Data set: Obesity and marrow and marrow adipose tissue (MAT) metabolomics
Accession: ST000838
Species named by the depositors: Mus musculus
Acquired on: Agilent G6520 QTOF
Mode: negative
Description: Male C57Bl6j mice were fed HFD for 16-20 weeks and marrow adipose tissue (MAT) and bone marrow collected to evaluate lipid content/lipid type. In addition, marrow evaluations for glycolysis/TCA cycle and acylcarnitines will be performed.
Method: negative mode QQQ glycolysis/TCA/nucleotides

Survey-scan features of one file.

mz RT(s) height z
364.9 1574 4.2e3 -
258.9 1574 3.4e3 -
175.0 1575 1.5e3 -
397.9 1587 1.2e3 -
412.8 1590 1.4e3 1
173.0 1591 1.3e4 -
154.9 1591 5.6e3 -
233.9 1591 3.6e3 -
461.3 1621 4.6e3 -
407.3 1622 1.4e3 -
381.0 1624 1.4e3 -
255.2 1628 3.4e3 -
431.0 1628 1.2e3 -
250.0 1630 1.5e3 1
513.3 1630 1.0e3 -
249.0 1633 4.0e4 -
489.3 1633 2.9e3 -
487.3 1634 5.4e3 1
421.2 1634 3.3e3 1
407.3 1634 2.0e3 -
462.3 1634 1.4e3 -
381.0 1634 1.2e3 -
175.0 1635 4.2e3 1
463.3 1635 2.4e3 -
433.3 1635 2.1e3 1
265.1 1635 1.7e3 -
444.2 1635 1.3e3 1
503.3 1636 1.9e3 -
227.2 1636 1.3e3 -
253.2 1636 1.3e3 -
530.3 1636 1.1e3 -
515.3 1636 1.1e3 -
635.4 1636 1.0e3 1
241.2 1637 1.4e3 -
504.3 1637 1.0e3 -
297.2 1638 1.1e3 1
501.3 1638 1.1e3 -
293.2 1641 1.1e3 -
255.2 1643 8.8e3 1
331.0 1643 1.0e3 -
